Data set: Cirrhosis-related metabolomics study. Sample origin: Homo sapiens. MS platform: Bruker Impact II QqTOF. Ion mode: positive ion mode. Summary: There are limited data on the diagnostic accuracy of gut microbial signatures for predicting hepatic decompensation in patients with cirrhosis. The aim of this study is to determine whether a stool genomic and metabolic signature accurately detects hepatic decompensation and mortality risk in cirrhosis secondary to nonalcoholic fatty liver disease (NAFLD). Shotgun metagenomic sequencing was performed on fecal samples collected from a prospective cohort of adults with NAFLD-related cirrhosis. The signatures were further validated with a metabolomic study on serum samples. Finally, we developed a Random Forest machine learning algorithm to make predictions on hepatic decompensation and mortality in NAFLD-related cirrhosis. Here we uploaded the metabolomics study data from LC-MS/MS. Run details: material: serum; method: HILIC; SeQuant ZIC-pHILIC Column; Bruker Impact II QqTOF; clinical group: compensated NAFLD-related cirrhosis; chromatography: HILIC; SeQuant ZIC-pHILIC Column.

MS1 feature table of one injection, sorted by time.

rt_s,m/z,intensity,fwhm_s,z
1963,227.171,6.8e2,12,-
1966,300.260,7.6e2,90,-
1966,110.064,7.3e2,17,-
1966,347.203,6.5e2,38,-
1966,295.270,5.1e2,21,-
1966,382.091,5.0e2,13,-
1966,356.325,4.7e2,11,-
1966,723.951,4.5e2,9,-
1966,73.068,4.7e2,19,-
1968,168.076,7.0e2,12,-
1968,313.280,6.4e2,42,-
1968,155.112,6.4e2,90,-
1968,126.075,4.8e2,13,-
1970,251.995,8.2e2,36,-
1970,181.128,6.2e2,18,-
1970,124.044,6.0e2,12,-
1970,167.112,4.4e2,9,-
1974,141.096,6.5e2,20,-
1974,682.497,5.5e2,23,-
1975,153.071,6.0e2,18,-
1975,73.068,4.7e2,19,-
1975,227.171,6.9e2,8,-
1975,159.071,6.2e2,28,-
1975,364.054,5.9e2,33,-
1975,231.094,4.9e2,11,-
1975,353.348,4.7e2,15,-
1977,213.191,5.4e2,11,-
1977,272.229,5.1e2,34,-
1977,388.262,5.1e2,18,-
1978,376.350,7.8e2,61,-
1978,239.157,6.4e2,21,-
1978,129.107,5.7e2,14,-
1980,419.323,7.9e2,12,-
1980,391.291,7.5e2,31,-
1980,345.213,6.5e2,24,-
1980,312.304,5.7e2,52,-
1980,133.109,5.2e2,6,-
1980,181.078,4.9e2,23,-
1981,295.270,6.0e2,30,-
1982,152.087,7.4e2,18,-
